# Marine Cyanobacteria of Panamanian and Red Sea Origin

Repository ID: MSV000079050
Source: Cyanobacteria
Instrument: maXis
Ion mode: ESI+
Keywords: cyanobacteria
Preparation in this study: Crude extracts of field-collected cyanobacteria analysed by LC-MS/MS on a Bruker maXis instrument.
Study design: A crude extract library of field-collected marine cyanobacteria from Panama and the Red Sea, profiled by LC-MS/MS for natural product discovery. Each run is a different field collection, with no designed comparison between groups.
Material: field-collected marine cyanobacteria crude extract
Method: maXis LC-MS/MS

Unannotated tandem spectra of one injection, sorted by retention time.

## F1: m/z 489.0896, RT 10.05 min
MZ	Relative intensity
104.1017	4
105.0678	5
132.1201	4
141.1031	4
149.0231	100
150.0261	15
150.0452	8
172.9580	9
174.9521	6
205.0871	11
210.1147	5
245.0801	8
299.1250	8
361.2845	5
405.9922	4
417.0259	27
418.0307	4
419.0237	13
420.0280	4
486.3658	5
487.2523	5
487.4066	38
489.0827	50

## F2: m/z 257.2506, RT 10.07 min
MZ	Relative intensity
78.9211	6
95.0854	5
103.0744	5
107.0865	5
111.0807	5
117.0931	8
121.1063	5
125.0956	8
126.1005	5
129.0917	8
131.1058	5
135.1178	8
136.1237	5
139.1108	10
145.1246	5
149.1305	13
153.1254	4
159.1362	9
160.1443	5
187.1682	15
201.1843	9
219.2085	5
220.2190	4
239.2383	4
257.2470	100

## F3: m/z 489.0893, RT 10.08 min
MZ	Relative intensity
121.0289	13
149.0233	100
150.0275	27
161.1324	9
168.0491	8
172.9548	21
174.9525	11
184.0061	8
205.0872	6
245.0804	10
299.1360	6
301.1395	6
383.3446	11
391.3239	5
393.3473	8
417.0223	15
419.0193	9
471.3574	5
487.2833	9
487.4016	69
489.0821	59

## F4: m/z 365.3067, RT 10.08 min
MZ	Relative intensity
363.1610	4
363.2222	4
363.2883	22
365.3024	100

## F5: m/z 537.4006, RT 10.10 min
MZ	Relative intensity
239.2406	5
334.2349	11
341.2560	7
455.1600	7
492.2417	5
507.2789	7
520.4294	5
521.3923	8
532.3713	7
535.2697	33
535.3319	9
535.4597	7
537.3942	100

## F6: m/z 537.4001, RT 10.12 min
MZ	Relative intensity
111.0421	8
116.0688	8
123.0429	6
137.0947	5
145.0922	6
149.0945	9
155.0886	8
199.1629	9
234.1242	6
258.1321	8
262.2673	9
284.2786	5
355.0674	8
371.0962	5
448.1863	8
463.2679	7
476.2606	9
509.2576	6
520.3034	10
523.3019	8
534.2625	7
535.2682	36
535.3368	18
537.3951	100

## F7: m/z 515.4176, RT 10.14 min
MZ	Relative intensity
97.1019	7
109.1011	17
111.1195	8
112.0735	8
121.1039	9
123.1185	8
125.1284	6
137.1369	14
143.0177	8
165.1624	7
170.2022	7
175.1072	7
202.1216	12
203.1121	9
221.2277	12
230.1273	9
239.2371	96
240.2396	26
241.2467	8
257.2469	100
258.2519	24
275.2576	23
301.2190	27
329.2138	8
347.1931	9
456.3049	7
490.0934	9
512.4651	9

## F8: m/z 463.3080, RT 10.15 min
MZ	Relative intensity
133.0960	6
137.1043	7
177.1172	6
193.0902	5
198.0754	6
210.1152	7
365.3056	6
421.3063	15
424.9965	7
438.3092	6
448.3295	6
460.3171	6
461.1818	7
461.3427	5
463.3036	100

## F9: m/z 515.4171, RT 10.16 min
MZ	Relative intensity
103.0757	7
109.1009	16
115.0198	12
133.0356	12
143.0155	11
151.1484	9
155.1796	8
163.1446	9
173.1502	8
187.1709	7
201.1860	7
206.1243	7
213.2219	8
221.2288	8
239.2368	92
240.2400	44
241.2436	8
248.1310	7
257.2469	100
258.2528	35
259.2644	6
275.2566	26
276.2611	8
301.2162	32
302.2265	17
329.2151	8
376.7844	6
404.1982	7

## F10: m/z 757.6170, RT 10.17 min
MZ	Relative intensity
105.0679	8
116.0702	32
143.0805	11
151.1461	11
184.0743	9
189.0145	11
266.2631	9
336.3214	11
378.2999	53
379.1812	9
379.3029	14
380.3152	100
381.3210	17
382.3182	16
399.2874	11
399.3277	9
413.2724	12
437.3767	17
438.3842	16
439.3847	10
533.3583	9
563.6873	8
737.5817	9
739.5956	46
740.6049	25
741.5938	12
754.5601	8
755.5905	79

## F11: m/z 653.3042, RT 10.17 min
MZ	Relative intensity
313.1684	10
353.1772	8
372.2089	9
395.2226	9
422.2475	8
465.2219	13
466.2327	8
477.2641	9
489.2336	7
492.2133	9
493.2621	12
503.2428	7
505.2230	9
521.2552	9
523.2305	8
537.2507	10
538.2542	28
538.3335	9
539.2554	21
549.2531	10
565.2454	11
594.2342	9
650.4607	8
651.3004	7
651.4188	8
651.4750	9
651.5240	8
653.2966	100

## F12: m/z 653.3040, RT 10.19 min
MZ	Relative intensity
185.1545	10
451.2080	14
465.2271	12
466.2349	15
478.2892	8
492.2185	11
493.2561	8
494.2537	10
495.2565	11
496.2821	9
503.2455	10
504.2537	12
505.2489	8
521.2593	18
522.2574	10
523.2669	16
537.2529	11
538.2555	39
539.2602	38
540.2662	16
549.2488	31
550.2509	13
565.2430	30
566.2540	11
567.2515	13
611.2465	19
651.4250	12
653.2967	100

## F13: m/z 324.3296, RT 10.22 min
MZ	Relative intensity
129.1086	5
156.1403	4
170.1555	12
198.1843	6
221.1136	3
227.2218	5
254.2450	3
324.3260	100

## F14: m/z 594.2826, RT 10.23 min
MZ	Relative intensity
194.1177	20
223.0709	17
281.1400	21
331.2209	12
431.1821	14
459.2267	15
460.2300	11
461.2263	23
462.2288	12
477.2620	13
505.2178	17
533.2576	100
534.2549	24
535.2556	38
547.2634	17
565.5775	18
591.2603	20
591.3723	16
591.4774	15
591.5886	17
592.2468	14
592.3632	22
592.4404	17
594.2777	98

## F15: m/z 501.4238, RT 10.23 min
MZ	Relative intensity
105.0757	8
173.1333	8
195.1026	8
207.1145	6
373.7057	8
465.3355	9
499.3586	11
499.8002	9
501.4208	100

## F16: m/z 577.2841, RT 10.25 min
MZ	Relative intensity
109.1031	80
119.0900	89
197.1108	77
237.0818	77
285.2173	68
352.2582	63
367.3397	87
373.1939	100
476.8002	76
521.1921	56
521.2236	65
558.4415	100
574.3991	96
574.5261	51
575.2885	79
575.3834	95
575.4993	55

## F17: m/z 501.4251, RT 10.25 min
MZ	Relative intensity
105.0686	6
121.8864	7
122.0951	8
183.1221	5
231.1824	6
397.3615	11
419.3774	10
498.4036	7
498.8540	8
499.2465	13
499.3914	5
499.4441	12
501.4188	100

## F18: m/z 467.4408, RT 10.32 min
MZ	Relative intensity
329.2018	6
340.2236	11
363.3784	6
398.3639	5
422.2444	8
447.3770	9
465.2300	12
465.3450	9
467.4360	100

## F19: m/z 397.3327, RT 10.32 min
MZ	Relative intensity
131.0866	33
141.0680	31
163.1542	55
170.1524	72
187.1487	42
395.1739	34
395.3094	100

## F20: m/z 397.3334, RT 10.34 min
MZ	Relative intensity
77.0385	7
131.0904	5
133.1014	7
161.1326	7
183.1098	5
307.2429	8
380.3209	7
395.1836	9
395.2764	4
395.3152	8
397.3298	100

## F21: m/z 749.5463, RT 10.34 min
MZ	Relative intensity
122.0951	9
144.0647	6
146.0576	6
177.1648	7
271.1533	6
353.3340	5
397.3319	5
406.3010	4
417.3171	6
427.3611	8
509.2310	5
551.2570	16
569.8379	6
573.1787	5
611.5549	6
616.2112	7
617.2022	5
708.3851	8
735.4604	4
742.5320	4
745.5510	4
745.5906	6
746.4919	5
747.2756	7
747.4818	4
747.5938	5
749.5388	100

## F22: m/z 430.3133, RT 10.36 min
MZ	Relative intensity
97.1073	5
105.0727	7
123.1260	5
149.0389	5
162.1367	5
211.1603	5
253.1934	3
314.2021	5
320.2936	4
427.2994	4
427.3536	4
428.2587	4
428.3744	3
430.3088	100

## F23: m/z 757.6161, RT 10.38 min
MZ	Relative intensity
97.1032	7
116.0715	21
137.0995	11
184.0731	16
283.2091	7
302.0880	7
328.1330	7
336.3250	8
339.2897	11
369.1918	9
378.3030	50
379.3051	15
380.3163	69
381.3203	31
382.3263	13
397.3251	11
400.2861	28
413.2644	10
439.3871	41
440.4013	8
459.3633	10
460.3532	10
614.9286	7
739.5983	26
740.6047	22
741.6177	12
755.5947	22
757.6064	100

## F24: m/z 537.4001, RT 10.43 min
MZ	Relative intensity
105.0655	4
147.1135	3
148.1417	5
154.0551	6
296.1613	3
397.3643	4
405.1959	9
433.2109	3
434.2463	11
435.2535	18
447.2196	22
448.2302	10
448.2772	4
461.2300	8
463.2556	5
492.2476	4
506.2258	5
507.2707	18
508.2781	15
520.2495	3
534.4218	7
534.4570	7
535.2687	100
537.3922	48

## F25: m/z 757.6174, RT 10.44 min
MZ	Relative intensity
116.0687	10
117.0770	5
140.0682	5
143.0824	4
147.1147	5
247.2472	4
265.2484	6
313.2634	3
336.3225	4
368.2890	3
378.2989	14
380.3155	47
381.3199	10
383.2237	5
384.3217	4
398.3268	4
400.2820	13
413.2596	5
437.3781	8
439.3909	9
446.9366	5
459.3531	4
739.5969	16
740.5974	11
741.6112	4
754.5828	3
755.5959	10
757.6115	100

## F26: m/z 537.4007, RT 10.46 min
MZ	Relative intensity
95.0854	6
105.0714	6
113.1010	6
113.8743	6
123.0440	5
190.1207	6
224.1296	5
250.1425	5
254.1518	7
257.2315	6
319.3017	5
397.3575	6
434.2045	6
434.2485	6
435.2522	11
436.2524	14
447.2155	11
448.2223	9
461.2370	5
463.2681	6
483.3885	5
507.2708	15
508.3498	6
509.2801	5
534.4755	6
535.2701	100
535.4592	10
537.3941	75

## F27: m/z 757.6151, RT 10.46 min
MZ	Relative intensity
116.0717	11
147.1242	4
184.0731	14
265.2472	6
276.2648	5
340.2755	7
365.3055	4
369.2325	4
378.2989	9
379.3077	4
380.3168	47
381.3194	19
400.2841	9
437.3755	11
439.3883	15
443.1685	5
459.3502	8
622.3528	5
662.0117	5
718.5626	4
739.5942	13
740.6037	7
741.6116	8
742.6070	5
754.5517	6
755.5341	6
755.5920	21
757.6083	100

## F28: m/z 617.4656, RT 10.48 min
MZ	Relative intensity
105.0707	7
149.0175	6
189.0913	7
264.2779	5
290.1599	7
596.5399	8
602.4891	5
615.5334	12
617.4587	100

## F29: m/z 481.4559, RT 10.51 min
MZ	Relative intensity
149.1311	7
311.0897	6
478.2299	6
479.4509	9
481.4521	100

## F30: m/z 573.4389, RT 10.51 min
MZ	Relative intensity
187.1057	7
233.0632	7
266.2884	6
266.9973	7
333.2834	7
334.2378	6
377.2027	5
473.3804	8
570.4383	10
570.4747	8
571.3997	9
571.4393	14
573.4360	100

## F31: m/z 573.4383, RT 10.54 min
MZ	Relative intensity
229.1597	7
245.1469	5
570.4733	5
570.5246	5
571.4059	5
571.4525	4
571.5139	5
573.4345	100

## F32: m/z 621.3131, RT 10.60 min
MZ	Relative intensity
447.2227	4
489.2673	6
490.2693	4
506.2267	8
507.2712	3
517.2555	6
533.2507	6
534.2516	3
535.2702	100
536.2729	42
537.2758	9
621.3058	53

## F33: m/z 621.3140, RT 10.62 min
MZ	Relative intensity
489.2639	4
490.2650	3
517.2549	3
533.2596	4
535.2709	100
536.2748	40
537.2754	6
621.3089	37

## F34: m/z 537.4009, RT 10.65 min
MZ	Relative intensity
159.1170	6
195.1391	6
271.2682	8
283.2596	4
284.3001	5
351.1922	11
406.2222	4
433.3853	7
438.5094	6
447.2137	4
461.2238	4
502.4576	7
507.2773	14
508.2820	6
520.4700	6
529.7735	6
534.3483	6
535.2695	24
535.3414	8
535.4758	10
535.5825	5
537.3939	100

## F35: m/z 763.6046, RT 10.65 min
MZ	Relative intensity
116.0706	17
168.9944	8
210.1211	10
234.0602	8
289.2154	8
379.3120	6
380.3209	15
381.3257	10
382.3234	7
400.2852	30
402.2981	26
403.3031	9
439.3929	7
460.3695	9
461.3790	19
691.5696	8
693.1867	9
705.4542	7
730.4629	8
741.6211	10
743.6238	10
759.6315	19
760.4908	8
760.6335	23
761.5197	6
761.5724	19
761.6117	20
763.5972	100

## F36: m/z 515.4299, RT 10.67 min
MZ	Relative intensity
89.0048	5
96.0497	6
105.0706	7
115.0209	5
133.0331	9
143.0140	14
169.1891	5
180.0697	8
189.0582	7
213.2296	6
301.2192	28
302.2215	5
303.2173	11
311.2888	4
329.2182	5
330.2162	5
331.2017	4
358.3550	4
413.2724	4
479.2782	7
513.2417	6
513.3214	7
513.4803	7
515.4330	100

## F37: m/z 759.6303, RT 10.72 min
MZ	Relative intensity
105.0720	9
114.0539	13
116.0712	17
133.0638	9
175.1443	11
205.0862	9
209.0814	9
334.3129	9
336.3484	9
378.2945	11
380.3148	78
381.3224	29
400.2815	25
401.2904	12
402.2993	29
403.3062	17
439.3874	28
459.3448	11
461.3746	10
647.5038	14
739.5884	16
740.6069	13
741.6102	18
742.6138	11
756.5924	10
757.6090	100
757.9966	9
759.6277	71

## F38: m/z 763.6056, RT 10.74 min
MZ	Relative intensity
116.0702	12
117.0770	7
133.1012	5
144.1028	6
147.1178	5
189.1618	6
201.1626	6
336.3308	5
356.3030	9
379.2856	5
380.3174	6
381.3188	16
400.2827	15
401.2848	11
401.8592	5
402.2992	47
403.3060	19
439.3897	5
459.3527	7
460.3549	6
461.3720	13
462.3823	7
463.3768	5
742.6107	7
759.6235	13
760.6275	14
761.5973	11
763.5979	100

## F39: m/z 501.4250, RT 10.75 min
MZ	Relative intensity
108.0880	8
147.0783	7
219.1863	10
279.1271	9
371.7704	8
397.3605	5
459.2381	7
499.3676	8
501.4199	100

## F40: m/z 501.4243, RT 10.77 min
MZ	Relative intensity
94.0668	7
105.0693	15
293.1987	8
396.3526	5
397.3501	6
456.0949	8
498.4363	10
499.3351	16
499.4512	7
501.4213	100

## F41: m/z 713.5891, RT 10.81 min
MZ	Relative intensity
116.0703	16
135.1175	4
155.0686	3
179.1024	3
184.0763	4
219.2090	5
237.2206	6
254.2440	4
267.1107	3
271.1236	3
273.0985	4
308.2939	7
309.1315	4
352.2838	100
353.2867	25
365.1909	5
369.1582	4
378.3038	5
411.3564	19
412.3614	5
537.2601	3
651.3339	5
652.3434	4
653.3251	5
670.5952	3
711.3563	18
711.5651	6
713.5834	98

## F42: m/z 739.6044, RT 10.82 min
MZ	Relative intensity
116.0716	11
191.1752	7
296.1853	7
332.2901	11
334.3100	5
343.3384	7
353.2896	5
359.1598	7
360.2892	6
376.2827	9
378.3015	54
379.3014	19
380.3130	5
382.3103	7
397.3011	5
437.3700	14
438.3586	8
623.5026	5
721.4485	5
735.5344	7
737.5034	13
737.5792	7
737.6453	9
739.5949	100

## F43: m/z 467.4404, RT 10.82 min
MZ	Relative intensity
109.0994	9
225.0813	8
293.2899	7
298.6857	8
391.1870	8
433.4095	6
464.4178	9
465.2295	11
465.3682	7
467.4379	100

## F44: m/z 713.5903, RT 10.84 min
MZ	Relative intensity
99.0493	4
116.0703	4
183.1174	5
236.2368	7
237.2198	8
265.2487	4
352.2849	54
353.2869	14
365.1953	8
369.1523	5
370.1511	5
370.2945	9
378.2984	11
380.3200	6
411.3568	9
412.3533	6
472.3730	5
537.2603	5
651.3381	6
653.3375	4
693.4854	5
696.5840	4
700.6211	4
710.1605	4
710.6460	7
711.3646	12
711.5723	7
713.5838	100

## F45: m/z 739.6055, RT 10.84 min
MZ	Relative intensity
116.0691	6
119.0836	7
131.0892	4
143.1474	4
159.1145	5
184.0724	3
201.1292	4
235.1446	4
251.1283	4
263.2407	3
264.2499	3
277.2261	4
311.2917	7
332.3049	3
334.3111	4
378.3003	62
379.3056	11
380.3041	5
382.3120	10
383.3185	5
437.3726	9
438.3697	6
438.4220	4
551.8662	4
661.5254	4
735.4862	4
737.4882	6
739.5985	100

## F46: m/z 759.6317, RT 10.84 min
MZ	Relative intensity
95.0872	7
116.0740	10
132.0565	7
150.0750	7
183.1362	7
237.1587	7
380.3166	68
381.3217	21
385.2396	7
398.3324	8
400.2831	12
401.2958	11
402.3000	29
405.3005	8
430.2610	7
439.3845	9
440.3957	6
623.4661	7
702.4982	7
739.6018	7
740.5855	7
741.6173	14
742.6127	7
755.5100	13
755.5920	13
756.5079	18
757.6077	57
759.6230	100

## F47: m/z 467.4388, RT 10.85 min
MZ	Relative intensity
165.0798	8
189.0914	7
380.3820	5
388.8156	8
397.3635	10
410.3248	8
465.2260	7
465.4328	9
467.4362	100

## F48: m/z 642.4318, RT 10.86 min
MZ	Relative intensity
105.0374	7
133.0893	6
191.1754	7
199.0663	5
221.1417	7
267.0887	5
281.1308	6
292.2234	5
341.3407	7
516.8228	5
593.1947	14
594.1863	7
621.5026	5
624.0020	7
625.2269	11
627.2196	4
631.4343	5
631.9341	6
638.4116	5
639.2440	7
639.4264	5
639.5486	6
639.9525	32
640.3192	9
640.4390	13
640.4612	8
640.5854	17
642.4236	100

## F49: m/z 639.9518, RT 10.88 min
MZ	Relative intensity
137.0926	48
157.1113	41
314.2733	32
447.3825	42
583.2065	29
625.2192	31
631.4541	49
631.9420	36
637.2433	56
637.3875	48
637.4739	100
637.9752	36
638.2419	30
639.9497	84

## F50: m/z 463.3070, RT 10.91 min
MZ	Relative intensity
105.0694	19
145.0978	5
165.0924	8
209.1707	9
264.2809	8
351.1727	6
360.3202	9
361.3335	18
362.3322	6
461.4879	12
463.3034	100

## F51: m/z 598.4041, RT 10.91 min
MZ	Relative intensity
165.0567	9
177.1102	20
276.1639	8
399.2239	6
471.2012	6
478.2345	9
587.4025	10
587.9023	11
594.4772	8
595.2507	5
595.4668	8
595.5171	6
595.9203	18
596.3070	10
596.4106	29
598.3962	100
